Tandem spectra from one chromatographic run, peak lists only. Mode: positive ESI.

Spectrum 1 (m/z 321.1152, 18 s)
85.0288 4
97.0293 2
98.9747 4
155.0284 3
160.0978 5
198.9616 3
319.1025 11
321.1168 100

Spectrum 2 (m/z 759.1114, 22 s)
121.0644 33
122.0723 6
138.0910 19
622.0297 100
623.0345 15

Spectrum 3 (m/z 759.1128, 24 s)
121.0659 36
138.0910 20
140.0677 4
622.0302 100
623.0259 15

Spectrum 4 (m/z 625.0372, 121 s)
477.9902 5
540.0059 12
558.0153 5
622.0287 100
623.0327 18

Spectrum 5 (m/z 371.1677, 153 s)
147.0428 11
201.0061 5
213.0689 5
369.1503 21
371.1660 100

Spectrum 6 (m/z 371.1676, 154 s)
140.9860 7
155.0019 5
369.1514 19
371.1669 100

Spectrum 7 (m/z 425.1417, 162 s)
91.0556 6
98.9759 7
149.0945 5
201.0063 7
259.1131 5
425.1427 100

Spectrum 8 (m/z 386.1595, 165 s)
70.0665 10
121.1026 5
123.0432 10
147.0430 8
149.0578 7
161.1312 5
163.1102 8
165.0569 15
177.0561 100
178.0569 19
207.0665 8
234.1099 8
329.1031 20
386.1593 13

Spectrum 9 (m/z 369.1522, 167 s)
133.1022 5
185.0406 7
209.1187 5
369.1523 100

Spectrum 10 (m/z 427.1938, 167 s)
98.9800 6
177.0052 6
237.0255 6
425.1769 7
427.1942 100

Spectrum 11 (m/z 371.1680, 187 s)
133.1006 3
137.0947 4
175.1494 4
229.9253 3
353.1564 4
355.1781 4
369.1558 5
371.1685 100

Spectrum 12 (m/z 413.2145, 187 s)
158.9998 9
201.0106 5
201.1641 5
411.1978 100
413.2127 31

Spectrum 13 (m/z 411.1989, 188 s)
98.9772 1
151.0706 1
151.1119 1
158.9954 3
170.9953 1
203.0515 6
209.1522 1
283.1155 1
307.1146 1
325.1320 1
327.1608 1
327.6663 1
409.1825 13
411.1989 100

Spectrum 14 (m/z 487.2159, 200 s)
119.0843 6
137.1312 7
177.0056 5
311.1166 5
333.0787 8
335.0953 16
340.9921 7
355.1730 7
357.1881 6
389.1477 8
485.1982 14
487.2146 100

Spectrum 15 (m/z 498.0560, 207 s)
303.0494 100
304.0543 21
324.0233 7
325.0294 24
326.0283 7
340.9976 17
341.9944 4
359.0091 21
377.0157 32
378.0199 9
395.0281 35
419.0259 10
447.0247 5

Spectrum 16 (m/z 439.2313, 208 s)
185.0405 4
257.1503 7
261.1789 7
437.2203 11
439.2300 100

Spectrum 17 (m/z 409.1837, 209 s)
133.0986 3
247.1323 5
409.1840 100

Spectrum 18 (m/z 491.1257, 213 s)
201.0066 24
219.0174 20
237.0269 14
249.1193 13
267.1272 11
285.1350 17
298.9728 21
316.9849 19
347.0828 12
365.0963 13
411.1693 90
412.1768 17
489.2300 16
491.1249 100

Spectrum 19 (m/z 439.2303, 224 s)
123.0857 3
201.0094 5
203.0500 5
257.1503 3
259.1700 3
261.1878 3
280.0655 3
307.0813 3
355.1787 3
437.2193 8
439.2314 100

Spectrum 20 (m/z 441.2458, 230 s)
105.0685 5
203.0517 9
439.2328 50
441.2448 100

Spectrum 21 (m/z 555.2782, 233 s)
201.0071 4
241.2123 9
335.0946 16
335.1530 3
553.2665 7
555.2770 100

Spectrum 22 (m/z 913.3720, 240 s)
146.0598 34
185.0908 14
213.0854 14
217.1318 16
245.1290 28
261.1244 9
296.1221 10
314.1534 13
340.1266 12
358.1395 100
359.1434 24
556.2342 21
618.2509 10
913.3751 42

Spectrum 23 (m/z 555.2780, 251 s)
140.9838 6
155.0000 5
158.9956 7
173.0162 5
177.0088 6
182.9926 6
201.0044 7
219.0197 6
291.0379 13
309.0514 8
335.0962 12
487.1857 6
553.2568 6
555.2756 100

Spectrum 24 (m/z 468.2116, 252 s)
81.0708 24
85.0284 7
95.0874 8
137.1333 13
158.9958 8
201.0098 6
231.0160 6
244.0977 6
291.0408 22
309.0480 10
333.0780 34
335.0949 100
336.1004 9
339.1786 9

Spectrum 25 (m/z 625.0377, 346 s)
477.9898 4
540.0051 12
558.0181 4
622.0286 100
623.0321 19

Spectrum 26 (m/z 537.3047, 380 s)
136.9167 5
161.0968 5
537.3038 100

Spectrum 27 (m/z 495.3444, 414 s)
493.3284 10
495.3438 100

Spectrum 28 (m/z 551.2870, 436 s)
80.9477 17
82.9449 6
491.2775 7
493.3334 36
494.3353 16
509.2942 12
510.2906 6
515.3126 100
516.3116 32
517.3211 6
527.3057 44
528.3088 13
545.3107 23
546.3209 13

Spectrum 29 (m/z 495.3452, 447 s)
493.3293 26
495.3444 100

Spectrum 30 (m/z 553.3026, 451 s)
483.3802 8
493.3274 20
494.3234 5
510.2955 4
515.3115 100
516.3155 42
517.3182 9
545.3179 5
546.3238 4
550.6313 26
551.6298 11

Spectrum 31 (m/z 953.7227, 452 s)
435.3305 4
453.3350 10
479.3624 5
480.3541 5
481.3282 32
482.3304 11
483.3445 7
483.3799 18
484.3862 7
493.3282 100
494.3338 37
495.3349 11

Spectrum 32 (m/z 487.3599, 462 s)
135.1143 5
203.1821 5
423.3244 6
487.3632 100

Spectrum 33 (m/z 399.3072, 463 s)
115.9638 6
283.2569 6
311.2947 100
312.2985 25
399.3089 58

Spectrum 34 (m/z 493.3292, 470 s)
491.3132 14
493.3291 100

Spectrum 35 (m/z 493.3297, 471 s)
491.3106 30
493.3277 100

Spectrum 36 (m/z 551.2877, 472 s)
80.9485 6
491.3129 8
493.3287 15
494.3284 5
511.3475 4
513.2920 31
514.2960 9
515.2488 7
515.3129 100
516.3145 31
517.3240 7
548.3553 5

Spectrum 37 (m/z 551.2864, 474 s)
311.2961 4
493.3279 100
494.3348 41
495.3347 5
509.2905 5
515.3130 79
516.3123 23
517.3231 4
545.3104 7

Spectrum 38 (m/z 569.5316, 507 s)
97.1015 6
113.0770 5
162.9069 5
213.1488 7
215.1255 7
242.8458 5
311.3021 5
317.2511 10
551.5201 10
552.5262 6
553.5232 8
569.5334 100

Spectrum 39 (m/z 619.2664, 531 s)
289.9427 7
291.9366 7
331.9525 11
351.9614 9
373.9631 7
393.9705 24
413.9778 13
415.9708 13
455.9861 18
475.9942 24
477.9898 39
540.0060 100
541.0075 11
558.0161 29

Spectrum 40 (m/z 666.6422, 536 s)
153.0018 5
284.8135 6
311.2935 100
312.2990 28
666.6406 24

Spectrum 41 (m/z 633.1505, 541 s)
223.0642 2
224.0655 2
225.0571 4
283.0469 3
285.0109 2
287.0053 3
299.0597 2
300.0616 2
301.0565 3
355.0657 3
356.0722 5
357.0682 9
358.0646 2
633.1495 100

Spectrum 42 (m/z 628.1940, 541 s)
223.0634 45
224.0640 9
225.0408 18
266.9989 16
281.0512 17
285.0086 22
286.0094 8
297.0844 8
299.0604 31
355.0701 100
356.0714 35
357.0691 18
359.0260 19
371.1028 18

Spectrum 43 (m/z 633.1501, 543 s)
223.0616 4
224.0662 3
225.0634 3
266.9944 2
285.0096 4
287.0067 4
300.0574 2
301.0616 4
355.0736 6
356.0701 3
357.0667 8
358.0657 2
371.1043 2
633.1498 100

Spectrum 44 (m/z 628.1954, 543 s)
223.0637 42
224.0633 14
225.0417 13
267.0008 16
281.0497 17
285.0099 46
299.0619 41
300.0638 11
341.0176 18
355.0700 100
356.0705 39
357.0687 21
359.0276 22
371.0972 11

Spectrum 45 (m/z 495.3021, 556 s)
184.8871 11
495.3005 100

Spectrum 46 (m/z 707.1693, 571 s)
223.0641 3
225.0591 2
285.0064 2
287.0074 2
299.0628 1
300.0676 2
301.0619 2
355.0712 4
356.0728 5
357.0670 7
358.0698 2
359.0305 2
431.0881 2
707.1679 100

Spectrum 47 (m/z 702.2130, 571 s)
223.0634 41
224.0641 16
281.0497 24
285.0105 27
297.0821 16
299.0627 49
300.0619 16
355.0699 100
356.0710 35
357.0669 19
359.0289 34
360.0284 15
371.1016 35
429.0880 26

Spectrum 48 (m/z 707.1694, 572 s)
223.0674 6
225.0587 3
281.0522 2
285.0101 3
299.0608 3
301.0622 4
355.0704 7
356.0744 5
357.0681 6
358.0679 5
359.0288 4
361.0262 3
373.1046 2
707.1697 100

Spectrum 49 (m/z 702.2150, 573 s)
223.0635 74
225.0455 28
281.0499 37
282.0496 18
285.0098 43
299.0651 57
300.0611 18
341.0175 26
355.0690 100
356.0717 52
357.0676 21
359.0270 61
371.1011 28
429.0884 27

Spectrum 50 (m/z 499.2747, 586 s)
121.0133 5
496.3070 5
497.2956 5
497.3694 12
499.2738 100

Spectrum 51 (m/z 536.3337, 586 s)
253.0430 77
281.2975 11
282.2790 84
283.2820 12
299.3033 9
309.1053 94
310.1060 10
327.1145 7
365.1680 100
366.1725 18
383.1723 7
421.2350 16
499.2759 37
534.4860 6

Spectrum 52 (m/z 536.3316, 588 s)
253.0425 31
281.2984 16
282.2794 100
282.8218 5
283.2835 17
299.3051 23
300.3057 5
309.1071 32
318.7962 7
327.1168 6
365.1660 30
366.1712 11
381.7995 7
499.2779 18

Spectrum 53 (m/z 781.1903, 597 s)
223.0627 7
281.0513 4
299.0622 7
343.0181 5
355.0709 14
356.0728 7
357.0714 12
358.0711 5
360.0281 4
371.1023 3
372.1038 4
429.0817 3
431.0883 3
781.1903 100

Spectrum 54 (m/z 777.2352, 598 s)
149.0443 14
223.0644 31
285.0112 18
299.0627 46
341.0190 15
355.0699 100
356.0706 38
357.0690 24
359.0291 25
360.0277 13
371.0999 40
372.1016 14
429.0844 21
430.0918 14

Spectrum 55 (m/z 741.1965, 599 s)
147.0650 26
149.0443 42
167.0550 42
225.0445 36
239.0964 44
281.0512 66
282.0527 25
299.0609 100
300.0624 31
341.0166 34
355.0716 39
359.0291 67
360.0318 29
415.0385 32

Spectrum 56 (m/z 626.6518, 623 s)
190.9031 7
271.0015 4
414.9751 6
477.9898 6
541.0062 13
542.0143 8
623.0309 100
624.0342 60
625.0440 9

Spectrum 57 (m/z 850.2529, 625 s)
223.0627 18
281.0513 15
285.0121 15
297.0843 10
299.0620 30
341.0193 16
355.0701 100
356.0722 33
357.0670 22
359.0264 26
371.1001 49
372.1009 13
429.0880 25
430.0880 12

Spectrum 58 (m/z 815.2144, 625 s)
149.0440 14
221.0863 22
225.0441 15
239.0954 47
267.0001 16
285.0146 16
299.0619 55
300.0614 14
341.0157 16
355.0708 100
356.0695 30
357.0676 21
359.0252 25
415.0387 23

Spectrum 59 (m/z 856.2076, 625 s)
223.0630 8
299.0622 16
353.2664 7
355.0698 24
356.0727 22
357.0688 29
358.0686 13
359.0309 9
360.0292 10
361.0236 10
371.1032 7
373.0972 18
431.0872 7
856.2103 100

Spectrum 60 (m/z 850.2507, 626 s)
223.0632 21
266.9998 10
281.0521 13
285.0104 20
299.0626 32
341.0168 13
355.0702 100
356.0707 30
357.0686 19
359.0290 29
371.1016 33
372.0994 11
429.0898 25
430.0887 11

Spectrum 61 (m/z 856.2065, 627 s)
223.0650 13
225.0620 7
299.0615 8
300.0649 7
301.0620 7
355.0683 22
356.0701 25
357.0681 25
358.0667 16
361.0262 12
371.0952 7
372.1015 11
431.0922 8
856.2059 100

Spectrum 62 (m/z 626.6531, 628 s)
190.9012 12
290.9237 6
393.9641 7
478.0033 7
541.0088 23
542.0119 9
559.0191 5
560.0259 6
623.0314 100
624.0349 65
625.0315 11

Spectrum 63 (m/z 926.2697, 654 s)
223.0621 21
285.0095 18
299.0623 24
341.0161 14
355.0694 100
356.0702 28
357.0688 19
359.0275 23
371.1015 40
372.1020 19
373.0974 13
429.0870 35
430.0902 16
445.1201 14

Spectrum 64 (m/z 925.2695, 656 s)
223.0643 23
281.0532 14
299.0612 35
355.0712 100
356.0699 27
357.0644 20
359.0343 22
360.0274 17
371.1013 46
372.1042 22
373.0993 17
429.0903 50
445.1194 15
922.0020 20

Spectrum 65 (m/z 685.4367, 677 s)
685.2746 1
685.4361 100

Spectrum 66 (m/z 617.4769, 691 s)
331.9562 5
413.9848 4
477.9865 7
540.0084 10
558.0212 6
559.5176 100
560.5206 49
561.5255 6
615.5795 9

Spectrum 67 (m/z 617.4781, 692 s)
477.9861 7
540.0051 18
558.0240 5
559.5162 100
560.5230 40
561.5265 11
615.5783 12
617.4707 4

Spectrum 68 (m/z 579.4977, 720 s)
80.9476 6
158.9637 6
216.9241 11
218.9191 6
576.4189 7
579.4973 100

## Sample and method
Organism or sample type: Acinonyx jubatus
MS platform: maXis
Project: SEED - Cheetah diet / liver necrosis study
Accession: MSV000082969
